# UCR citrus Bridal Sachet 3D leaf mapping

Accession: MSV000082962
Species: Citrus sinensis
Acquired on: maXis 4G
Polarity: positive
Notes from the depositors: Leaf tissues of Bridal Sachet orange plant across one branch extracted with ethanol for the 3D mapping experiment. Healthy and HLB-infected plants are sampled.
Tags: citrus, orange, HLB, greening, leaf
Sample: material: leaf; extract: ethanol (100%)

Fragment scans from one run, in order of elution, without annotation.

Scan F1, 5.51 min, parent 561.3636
strong (>30%): 561.362
weak (<5%): 82.038 129.052 130.051 175.133 268.112 279.166 321.057 334.211 351.260 366.136 383.203 402.217 415.181 427.191 436.977 456.134 504.366 505.063 508.151 517.195 518.207 521.144 535.134 543.365 553.493 559.351 559.410

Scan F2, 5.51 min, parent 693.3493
strong (>30%): 455.134 693.349
medium (5-30%): 125.096 158.056 171.078 193.116 195.136 212.137 225.040 249.116 311.044 351.251 397.096 425.063 430.662 443.120 454.715 464.146 465.026 469.204 473.150 495.091 507.072 565.252 568.199 574.724 589.419 674.542

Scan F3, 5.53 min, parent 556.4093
strong (>30%): 115.072 117.089 175.132 176.134 233.181 556.407
medium (5-30%): 87.041 116.079 177.110 229.963 231.169 267.179 269.082 288.865 289.209 304.208 331.079 407.697 426.008 438.057 472.658 491.223 491.263 503.181 535.114 540.390 541.406 554.125

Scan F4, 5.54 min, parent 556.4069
strong (>30%): 115.076 117.088 175.131 233.177 556.405
medium (5-30%): 99.078 181.068 191.125 201.046 225.090 232.161 259.028 313.064 349.267 362.167 364.079 365.251 371.044 393.077 472.175 478.211 483.156 491.196 503.070 521.354 521.402 522.364 541.391

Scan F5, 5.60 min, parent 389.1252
strong (>30%): 389.126
medium (5-30%): 153.013 227.052 316.061 327.088 331.082 356.098 359.078 360.088 377.830 387.094
weak (<5%): 179.030 228.052 251.994 273.037 297.085 303.039 313.050 313.074 314.044 317.045 332.114 341.105 349.173 352.807 355.099 357.090 387.171

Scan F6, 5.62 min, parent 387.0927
strong (>30%): 313.077 331.084 356.090 387.094
medium (5-30%): 103.024 109.060 201.015 242.066 243.061 245.036 254.038 285.079 286.084 289.128 289.183 292.152 315.081 316.005 328.092 331.023 344.090 353.231 367.215 372.286 374.102 375.086 381.062 385.207

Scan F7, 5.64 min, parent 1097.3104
strong (>30%): 379.247 381.096
medium (5-30%): 382.096 739.197
weak (<5%): 235.026 323.151 329.197 359.121 380.242 383.116 399.111 523.279 532.596 540.259 557.324 649.424 677.830 697.817 702.980 719.772 722.282 773.069 820.989 856.579 961.666 1000.178 1050.554 1078.351

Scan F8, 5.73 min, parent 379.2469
strong (>30%): 379.250
medium (5-30%): 89.050 127.031 177.010 199.093 231.103 245.127 247.087 264.944 319.001 337.189 341.028 377.127
weak (<5%): 242.968 248.197 272.061 274.818 278.081 316.089 325.205 347.154 377.090 377.223

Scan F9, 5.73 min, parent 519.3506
strong (>30%): 519.353
medium (5-30%): 498.507 517.335
weak (<5%): 121.063 167.016 177.112 202.904 222.112 253.109 257.121 271.118 284.991 301.128 336.863 350.300 359.062 387.042 442.120 446.045 447.057 450.883 484.179 498.191 498.487 503.298 511.263 517.216 517.495

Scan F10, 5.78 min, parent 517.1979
strong (>30%): 89.058 117.087 159.109 215.126 228.064 311.019 315.193 326.036 330.094 403.023 406.099 415.050 417.112 421.239 457.656 469.260 470.409 478.065 479.305 480.365 482.672 484.183 496.203 506.218 507.486 514.391 515.401 517.191

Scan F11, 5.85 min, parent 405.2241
strong (>30%): 405.221
medium (5-30%): 217.066 247.148 251.127 269.082 281.105 298.148 299.122 300.120 349.167 354.173 357.126 373.086 403.141
weak (<5%): 79.050 84.023 166.985 177.000 217.033 247.083 273.106 275.995 303.855 329.114 329.388 347.153 350.099 384.170

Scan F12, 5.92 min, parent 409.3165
strong (>30%): 117.087
medium (5-30%): 175.136 214.054 227.100 233.178 234.178 240.163 243.086 246.976 249.059 263.035 265.007 270.091 278.959 280.992 289.098 305.012 305.034 305.086 336.129 360.194 362.169 368.133 369.069 389.142 389.189 392.234 407.263

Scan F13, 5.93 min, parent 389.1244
strong (>30%): 389.127
medium (5-30%): 313.077 331.085 332.093 356.092 359.081 374.096 375.100
weak (<5%): 165.061 186.071 226.066 247.082 270.052 282.905 288.072 299.085 310.086 323.146 328.099 329.071 333.096 346.947 358.107 365.891 373.086 373.168 387.220 387.258

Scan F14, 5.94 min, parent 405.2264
strong (>30%): 375.071 405.225
medium (5-30%): 329.075 332.051 347.076 357.062 389.084 390.085 390.120
weak (<5%): 123.039 217.078 245.057 247.058 301.072 312.065 312.150 312.997 317.024 330.107 346.068 357.144 358.057 373.087 374.071 376.070 388.180 391.096 403.150

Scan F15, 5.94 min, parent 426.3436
strong (>30%): 117.088 329.064 330.074 409.317
medium (5-30%): 115.075 133.025 136.104 175.130 185.056 230.027 233.174 234.174 249.085 286.048 293.241 301.036 301.091 314.936 316.061 330.029 331.077 346.233 368.413 370.073 385.133 395.759 410.323 426.341

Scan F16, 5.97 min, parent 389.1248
strong (>30%): 389.127
medium (5-30%): 100.985 117.069 149.022 167.078 177.108 184.034 185.115 205.010 224.092 227.147 235.087 260.006 269.116 270.039 273.082 288.073 289.198 296.047 313.073 333.212 356.090 356.177 359.066 371.140 373.096 374.086 387.129

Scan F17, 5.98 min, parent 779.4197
strong (>30%): 779.419
medium (5-30%): 269.114 333.203 469.191 551.292
weak (<5%): 211.128 233.172 248.136 270.183 277.229 282.086 337.003 350.160 398.188 410.101 411.224 452.196 543.388 557.343 560.354 622.697 627.359 666.350 694.981 703.358 729.156 777.352 777.400

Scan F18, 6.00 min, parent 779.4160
strong (>30%): 779.423
medium (5-30%): 129.054 147.116 167.021 227.123 241.111 243.956 294.094 338.976 347.147 355.176 359.214 389.220 393.228 398.708 405.221 464.307 469.207 543.354 587.311 611.251 679.204 684.279 693.986 713.074 713.702 716.649 777.396

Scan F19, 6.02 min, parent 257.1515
strong (>30%): 257.152
medium (5-30%): 184.041 217.004 217.028 227.026 233.049 253.974
weak (<5%): 118.897 123.112 141.020 207.174 225.036 236.037

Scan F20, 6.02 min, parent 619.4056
strong (>30%): 619.404
weak (<5%): 161.016 162.023 177.047 203.146 219.108 229.077 233.073 235.002 275.106 347.110 365.142 429.041 490.564 525.561 537.621 542.386 543.051 559.066 573.154 574.077 576.037 580.481 582.108 591.571 616.463 617.399 617.455

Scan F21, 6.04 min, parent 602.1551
strong (>30%): 389.121
medium (5-30%): 101.094 174.118 197.007 227.063 227.180 292.077 303.113 329.028 359.076 369.074 375.105 387.031 389.954 390.136 402.081 429.266 451.084 464.029 471.064 481.042 481.114 506.028 543.018 558.320 559.746 595.122 600.144

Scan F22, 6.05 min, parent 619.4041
strong (>30%): 619.403
weak (<5%): 117.988 155.063 165.052 173.099 175.135 191.144 212.913 233.188 258.044 287.138 324.897 354.344 354.924 399.145 405.113 433.046 451.025 493.193 496.708 516.096 523.912 542.060 573.160 605.330 616.453 617.380 617.468

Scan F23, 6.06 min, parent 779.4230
strong (>30%): 779.421
medium (5-30%): 469.196 551.281 777.411
weak (<5%): 114.953 117.066 135.074 149.010 189.044 199.095 213.139 229.150 253.071 285.197 298.091 305.178 309.095 331.185 344.122 392.250 410.172 413.107 464.227 493.954 563.190 573.250 593.832 619.289

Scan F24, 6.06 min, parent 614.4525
strong (>30%): 115.070 175.131 614.446
medium (5-30%): 101.060 117.089 159.103 176.120 191.145 210.104 231.168 233.176 291.218 319.135 335.231 345.070 381.092 384.135 385.094 405.041 439.844 439.938 471.241 473.486 510.499 551.669 569.732 597.534 608.276

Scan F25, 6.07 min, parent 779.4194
strong (>30%): 779.421
medium (5-30%): 279.158 469.213 551.283 693.985 777.401
weak (<5%): 243.016 244.091 259.206 268.168 289.019 365.055 368.177 402.173 405.215 412.169 464.724 479.282 484.940 487.074 552.277 561.405 700.081 700.378 701.275 714.766 734.655 775.386

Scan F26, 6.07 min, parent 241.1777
strong (>30%): 81.026 139.073 153.086 241.176
medium (5-30%): 82.030 99.019 110.067 142.057 149.010 154.093 190.837 200.098 211.135 217.027 225.190 235.059

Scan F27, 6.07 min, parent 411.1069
strong (>30%): 411.110
medium (5-30%): 117.090 124.115 145.050 181.015 181.998 232.874 234.921 282.062 283.027 284.160 296.093 299.059 301.118 306.990 323.004 363.158 364.123 366.108 368.407 382.070 396.086 398.883 409.083 409.177 409.236
weak (<5%): 255.091 343.063

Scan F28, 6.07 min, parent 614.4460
strong (>30%): 614.442
medium (5-30%): 97.066 115.071 117.088 125.093 146.106 158.905 175.123 185.943 196.130 198.016 231.163 233.174 237.027 290.243 291.218 291.236 301.120 310.213 349.259 357.974 359.144 366.875 389.130 407.297 497.024 507.910 537.690

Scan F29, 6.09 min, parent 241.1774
strong (>30%): 81.026 139.071 142.059 153.087
medium (5-30%): 110.068 140.076 142.037 183.134
weak (<5%): 82.031 95.086 97.059 99.032 109.066 111.062 121.102 131.001 137.059 140.041 146.969 160.069 164.082 169.111 177.988 184.070 195.102 200.104 211.132 215.080

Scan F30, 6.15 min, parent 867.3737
strong (>30%): 453.171
medium (5-30%): 173.041 259.107 265.084 327.678 333.331 355.117 368.130 411.712 418.500 437.206 438.200 453.229 454.173 455.162 461.321 462.305 532.101 538.170 550.656 570.982 607.980 623.095 865.462
weak (<5%): 119.048 178.127 317.156 421.236
